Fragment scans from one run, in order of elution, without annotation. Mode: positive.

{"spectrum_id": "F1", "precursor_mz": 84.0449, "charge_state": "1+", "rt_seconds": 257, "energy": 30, "peaks": [[84.045,100],[56.050,19],[55.055,2]]}

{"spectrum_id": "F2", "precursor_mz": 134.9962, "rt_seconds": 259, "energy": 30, "peaks": [[84.960,100],[107.050,61],[91.055,22],[95.050,19],[79.907,10],[55.935,10]]}

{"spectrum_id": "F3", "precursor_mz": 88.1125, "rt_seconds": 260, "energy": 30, "peaks": [[70.066,100],[72.999,9]]}

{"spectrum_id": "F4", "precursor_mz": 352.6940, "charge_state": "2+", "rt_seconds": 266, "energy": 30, "peaks": [[86.097,100],[442.303,68],[357.212,62],[134.045,61],[74.061,59],[84.082,30],[470.302,28],[88.040,27],[543.350,25],[159.077,24],[235.093,24],[141.066,21],[272.178,20],[571.341,15],[116.034,14],[286.180,14],[207.124,12],[440.249,12]]}

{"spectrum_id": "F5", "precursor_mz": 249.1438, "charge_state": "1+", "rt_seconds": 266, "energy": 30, "peaks": [[130.050,100],[161.097,70],[204.140,51],[162.077,42],[172.060,41],[139.076,25],[193.124,25],[102.920,22],[90.913,22],[121.130,22],[51.926,22],[193.777,21],[84.960,20]]}

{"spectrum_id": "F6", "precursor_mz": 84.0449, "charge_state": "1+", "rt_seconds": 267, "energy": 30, "peaks": [[84.045,100],[56.050,19],[55.055,2]]}

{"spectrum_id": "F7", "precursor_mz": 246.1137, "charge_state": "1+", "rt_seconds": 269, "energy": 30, "peaks": [[228.105,100],[186.092,95],[129.072,41],[210.093,31],[246.113,24],[157.066,24],[158.098,24],[185.097,12],[227.108,11],[174.094,10],[128.076,5],[209.097,4],[113.077,4],[175.078,4]]}

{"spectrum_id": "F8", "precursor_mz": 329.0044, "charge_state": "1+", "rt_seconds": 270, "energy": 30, "peaks": [[98.984,100],[174.993,9],[256.065,7],[278.051,5],[184.075,5]]}

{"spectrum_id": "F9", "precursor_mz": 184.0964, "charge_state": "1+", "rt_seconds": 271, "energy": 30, "peaks": [[184.096,100],[124.076,46],[142.087,24],[166.087,14],[95.049,10],[86.097,7],[113.060,6],[57.071,4],[85.065,3],[105.034,3],[69.071,2],[73.029,2]]}

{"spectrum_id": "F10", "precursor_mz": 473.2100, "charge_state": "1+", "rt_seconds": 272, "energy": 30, "peaks": [[210.093,100],[228.105,29],[209.098,15],[186.093,10],[254.099,8],[308.147,7],[246.114,7],[168.047,7],[338.156,6],[202.108,6],[211.096,6],[272.111,5],[356.171,5],[326.157,4],[227.108,4]]}

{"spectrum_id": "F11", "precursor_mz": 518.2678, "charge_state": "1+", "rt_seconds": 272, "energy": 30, "peaks": [[210.093,100],[228.105,31],[455.198,18],[437.190,16],[209.098,13],[356.172,7],[246.113,7],[202.108,6],[211.096,6],[186.095,5],[227.105,5],[473.207,4],[338.155,4]]}

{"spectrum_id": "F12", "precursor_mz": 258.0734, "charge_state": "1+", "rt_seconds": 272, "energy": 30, "peaks": [[218.071,100],[200.058,42],[81.071,38],[241.122,35],[164.024,35],[74.001,31],[71.086,31],[146.012,30],[115.012,28]]}

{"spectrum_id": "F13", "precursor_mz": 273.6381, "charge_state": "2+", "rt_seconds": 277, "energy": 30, "peaks": [[304.163,100],[209.118,91],[187.091,69],[86.097,68],[273.641,63],[159.095,35],[119.027,31],[209.617,28],[157.134,23],[71.214,22],[74.006,21],[417.247,18],[185.129,15],[286.152,14],[258.903,14],[60.520,14],[161.093,13],[222.594,13]]}

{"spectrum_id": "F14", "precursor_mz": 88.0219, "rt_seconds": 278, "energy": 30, "peaks": [[70.066,100],[72.999,9],[69.071,7],[56.050,4]]}

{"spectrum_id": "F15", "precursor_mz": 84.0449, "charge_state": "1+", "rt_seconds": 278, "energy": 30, "peaks": [[84.045,100],[56.050,18],[55.055,2]]}

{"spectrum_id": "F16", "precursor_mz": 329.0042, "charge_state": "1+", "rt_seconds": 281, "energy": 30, "peaks": [[98.984,100],[174.993,10]]}

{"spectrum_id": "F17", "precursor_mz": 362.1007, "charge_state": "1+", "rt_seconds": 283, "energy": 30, "peaks": [[156.065,100],[184.060,39]]}

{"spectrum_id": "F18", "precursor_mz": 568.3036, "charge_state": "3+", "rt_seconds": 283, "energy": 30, "peaks": [[129.102,100],[186.124,76],[1067.506,56],[225.100,55],[534.274,44],[1068.532,39],[541.455,33],[366.057,31],[825.145,31],[822.566,31],[151.638,31],[591.291,30],[117.904,28],[279.947,28]]}

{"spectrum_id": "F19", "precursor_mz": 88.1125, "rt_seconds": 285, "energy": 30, "peaks": [[70.066,100],[72.999,7]]}

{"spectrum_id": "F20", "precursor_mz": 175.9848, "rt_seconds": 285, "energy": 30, "peaks": [[88.022,100],[130.033,85],[114.957,17],[117.980,13],[115.964,7],[116.972,6],[131.036,6],[87.027,6],[132.967,5],[161.009,4]]}

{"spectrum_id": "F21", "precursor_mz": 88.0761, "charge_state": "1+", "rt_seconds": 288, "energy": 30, "peaks": [[88.076,100],[70.066,24],[72.999,2],[69.071,1]]}

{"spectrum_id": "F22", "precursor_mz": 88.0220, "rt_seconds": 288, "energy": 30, "peaks": [[70.066,100],[72.999,8],[69.071,6]]}

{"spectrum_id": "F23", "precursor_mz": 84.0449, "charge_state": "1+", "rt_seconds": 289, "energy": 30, "peaks": [[84.045,100],[56.050,19],[55.055,1]]}

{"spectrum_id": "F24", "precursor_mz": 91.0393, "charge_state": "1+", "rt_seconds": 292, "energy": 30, "peaks": [[72.082,100],[59.031,12],[73.046,7],[72.938,6],[70.066,5],[65.039,4]]}

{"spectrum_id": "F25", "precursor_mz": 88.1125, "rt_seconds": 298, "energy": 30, "peaks": [[70.066,100],[72.999,8]]}

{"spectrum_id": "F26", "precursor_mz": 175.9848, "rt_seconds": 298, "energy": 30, "peaks": [[88.022,100],[130.033,84],[114.957,16],[117.980,15],[115.964,9],[116.973,8],[131.036,7],[132.967,7],[161.008,5]]}

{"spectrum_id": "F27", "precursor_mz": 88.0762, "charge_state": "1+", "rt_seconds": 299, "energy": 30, "peaks": [[88.076,100],[70.066,25],[72.999,2],[69.071,1],[56.050,1]]}

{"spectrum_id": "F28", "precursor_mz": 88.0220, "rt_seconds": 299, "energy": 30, "peaks": [[70.066,100],[72.999,10],[69.071,6]]}

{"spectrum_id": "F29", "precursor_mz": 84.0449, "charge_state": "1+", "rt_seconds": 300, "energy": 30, "peaks": [[84.045,100],[56.050,19],[55.055,2]]}

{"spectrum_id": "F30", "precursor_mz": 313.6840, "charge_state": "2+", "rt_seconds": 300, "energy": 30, "peaks": [[74.061,100],[70.066,65],[525.312,49],[91.055,47],[190.623,46],[263.162,27],[241.147,26],[526.318,25],[149.023,17],[232.141,16],[428.260,15],[254.160,14],[84.045,13],[394.214,12],[241.649,10],[56.050,10],[412.232,10],[206.619,9]]}

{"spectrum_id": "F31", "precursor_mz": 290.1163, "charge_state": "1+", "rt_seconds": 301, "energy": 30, "peaks": [[142.032,100],[170.027,74],[245.058,66],[120.090,59],[119.087,54],[199.053,24],[105.010,24]]}

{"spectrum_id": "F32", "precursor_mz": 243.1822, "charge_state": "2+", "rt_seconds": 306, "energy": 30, "peaks": [[102.092,100],[302.195,87],[243.184,59],[123.118,35],[62.061,17],[424.303,13],[303.199,10],[128.108,7],[81.071,6],[72.171,4],[155.079,4],[103.096,4]]}

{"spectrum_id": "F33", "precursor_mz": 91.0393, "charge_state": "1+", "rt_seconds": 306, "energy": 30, "peaks": [[72.082,100],[59.031,10],[73.046,9],[70.066,7],[77.041,6],[55.935,4]]}

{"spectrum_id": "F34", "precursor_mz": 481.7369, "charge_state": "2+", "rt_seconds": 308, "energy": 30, "peaks": [[686.363,100],[148.060,73],[102.055,49],[130.050,48],[86.097,41],[84.045,38],[71.069,37],[571.341,28],[259.092,26],[241.083,26],[687.374,26],[815.408,20],[217.082,20],[628.961,19],[245.077,18],[357.213,17],[787.419,16],[296.415,16]]}

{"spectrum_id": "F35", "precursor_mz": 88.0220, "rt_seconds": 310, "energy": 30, "peaks": [[70.066,100],[72.999,8],[69.071,6]]}

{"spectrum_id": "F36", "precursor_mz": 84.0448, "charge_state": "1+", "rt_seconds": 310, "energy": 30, "peaks": [[84.045,100],[56.050,19],[55.055,2]]}

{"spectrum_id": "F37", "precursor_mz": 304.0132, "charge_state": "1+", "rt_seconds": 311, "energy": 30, "peaks": [[130.065,100],[131.073,21],[277.029,20],[132.081,10],[144.080,8],[217.989,8],[244.007,7],[55.935,7],[159.091,7],[218.997,7],[260.001,6],[264.019,6],[287.997,6],[216.982,6],[276.030,5],[259.005,5],[200.002,5],[237.007,5]]}

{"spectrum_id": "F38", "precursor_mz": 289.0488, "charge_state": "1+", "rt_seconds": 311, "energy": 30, "peaks": [[261.053,100],[279.065,29],[119.085,26],[243.044,17],[135.080,7],[107.049,5],[262.061,5]]}

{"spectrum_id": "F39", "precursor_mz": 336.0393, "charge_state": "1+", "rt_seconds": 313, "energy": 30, "peaks": [[130.065,100],[264.019,20],[258.008,13],[216.982,10],[237.007,8],[115.929,7]]}

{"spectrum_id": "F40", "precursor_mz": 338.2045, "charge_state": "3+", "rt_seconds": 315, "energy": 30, "peaks": [[338.208,100],[175.118,58],[428.757,39],[86.097,37],[387.199,35],[409.265,31],[419.748,24],[474.234,22],[112.087,20],[313.710,17],[318.523,17],[194.105,14],[213.650,14],[420.254,14],[71.445,14],[477.285,13],[429.254,11],[183.150,11]]}

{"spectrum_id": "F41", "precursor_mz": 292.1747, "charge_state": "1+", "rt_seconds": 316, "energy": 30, "peaks": [[149.023,100],[234.882,81],[75.043,68],[86.097,58]]}

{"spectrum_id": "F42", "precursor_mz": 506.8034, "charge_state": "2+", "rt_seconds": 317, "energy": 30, "peaks": [[175.120,100],[497.802,86],[498.298,78],[136.062,50],[485.793,34],[476.790,30],[489.287,26],[498.795,26],[477.286,25],[489.787,25],[506.803,17],[821.462,17],[838.478,13],[419.748,12],[88.076,11],[410.026,10],[796.465,10],[468.776,9]]}

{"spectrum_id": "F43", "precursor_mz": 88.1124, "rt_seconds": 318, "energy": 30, "peaks": [[70.066,100],[72.999,8]]}

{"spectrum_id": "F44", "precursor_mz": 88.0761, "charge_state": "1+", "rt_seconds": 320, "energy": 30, "peaks": [[88.076,100],[70.066,25],[72.999,2],[69.071,1]]}

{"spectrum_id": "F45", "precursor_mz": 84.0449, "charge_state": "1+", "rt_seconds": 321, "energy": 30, "peaks": [[84.045,100],[56.050,21],[55.055,2]]}

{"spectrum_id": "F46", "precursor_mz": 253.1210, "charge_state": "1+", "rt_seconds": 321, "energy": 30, "peaks": [[144.065,100],[208.063,22],[166.054,11],[190.053,8],[98.984,8],[98.060,6],[56.051,4]]}

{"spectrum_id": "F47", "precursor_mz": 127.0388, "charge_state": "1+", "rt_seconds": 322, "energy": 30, "peaks": [[127.039,100],[109.029,6],[82.066,5],[83.086,4],[85.051,4],[100.076,3],[71.050,3],[84.081,2],[81.071,2],[53.039,2],[72.104,2]]}

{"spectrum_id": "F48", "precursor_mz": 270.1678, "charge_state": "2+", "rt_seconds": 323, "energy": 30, "peaks": [[70.066,100],[385.254,81],[127.086,66],[241.659,30],[253.167,26],[83.086,23],[155.082,19],[288.202,19],[272.174,17],[136.062,17],[69.071,16],[97.102,15],[111.118,13],[103.040,11],[386.260,11],[71.086,10],[116.071,9],[133.087,9]]}

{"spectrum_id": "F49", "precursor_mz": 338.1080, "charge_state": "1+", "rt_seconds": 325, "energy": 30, "peaks": [[203.054,100],[61.012,39],[127.057,16],[202.059,14],[136.062,10],[75.027,7],[103.022,6],[338.107,6],[175.059,5],[155.051,4]]}

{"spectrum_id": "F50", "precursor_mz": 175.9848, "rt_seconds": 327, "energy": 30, "peaks": [[88.022,100],[130.033,89],[114.957,17],[117.980,15],[115.964,9],[116.972,7],[132.967,6],[131.036,6],[161.010,6],[161.970,5]]}

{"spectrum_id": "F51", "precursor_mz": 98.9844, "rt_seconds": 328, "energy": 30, "peaks": [[98.985,100],[71.050,2],[70.066,1],[55.055,1],[83.014,1],[57.034,1],[72.045,1],[56.050,1],[58.029,1],[52.978,1],[83.874,1]]}

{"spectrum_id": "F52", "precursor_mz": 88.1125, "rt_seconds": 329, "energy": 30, "peaks": [[70.066,100],[72.999,10],[56.050,4],[72.045,4]]}

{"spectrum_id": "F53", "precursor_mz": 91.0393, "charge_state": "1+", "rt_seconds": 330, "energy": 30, "peaks": [[72.082,100],[91.040,42],[59.031,10],[77.041,6],[73.046,6],[65.039,5],[63.054,4]]}

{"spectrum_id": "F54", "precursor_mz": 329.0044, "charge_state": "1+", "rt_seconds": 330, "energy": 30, "peaks": [[98.984,100],[174.993,10],[176.990,4]]}

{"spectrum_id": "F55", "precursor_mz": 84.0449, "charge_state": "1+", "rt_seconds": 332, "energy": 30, "peaks": [[84.045,100],[56.050,19],[55.055,2],[71.952,1]]}

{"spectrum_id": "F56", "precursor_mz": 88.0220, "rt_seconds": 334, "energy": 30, "peaks": [[70.066,100],[72.999,8],[69.071,8]]}

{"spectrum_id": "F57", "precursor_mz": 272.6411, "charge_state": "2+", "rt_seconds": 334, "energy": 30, "peaks": [[136.076,100],[129.103,75],[84.081,44],[120.081,38],[119.050,24],[258.903,22],[161.097,19],[381.212,17],[147.043,14],[259.873,13],[257.906,13],[216.136,11],[212.737,11],[276.924,10],[101.108,10],[224.298,10],[537.463,10],[494.583,10]]}

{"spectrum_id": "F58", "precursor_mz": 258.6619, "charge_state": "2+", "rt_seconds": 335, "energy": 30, "peaks": [[120.081,100],[369.246,39],[235.659,27],[351.237,20],[258.662,17],[166.087,14],[306.215,14],[334.214,10],[121.084,10],[236.161,9],[69.928,9],[240.170,9],[227.148,8],[250.150,8],[241.154,6],[84.081,6],[370.251,5],[153.613,5]]}

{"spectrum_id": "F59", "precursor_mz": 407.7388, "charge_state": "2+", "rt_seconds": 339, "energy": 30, "peaks": [[86.097,100],[299.695,98],[213.088,88],[407.738,68],[72.082,50],[329.184,36],[70.066,36],[300.192,31],[189.105,30],[212.103,29],[230.115,27],[598.377,26],[291.180,25],[312.155,23],[351.201,19],[117.103,19],[311.174,18],[581.354,17]]}

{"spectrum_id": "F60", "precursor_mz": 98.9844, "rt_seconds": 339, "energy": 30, "peaks": [[98.985,100],[71.050,2],[70.066,1],[83.086,1],[58.029,1],[55.055,1],[57.035,1],[72.045,1],[82.030,1]]}

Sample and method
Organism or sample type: Homo sapiens
Mass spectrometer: Agilent 6545 QTOF
Run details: genotype: control (empty vector); material: breast cancer cells; extract: 80% methanol; strain: MDA-MB-231; chromatography: Reversed phase; Agilent InfityLab Poroshell 120 SB-C18 (100 x 2.1mm, 2.7um)
Dataset: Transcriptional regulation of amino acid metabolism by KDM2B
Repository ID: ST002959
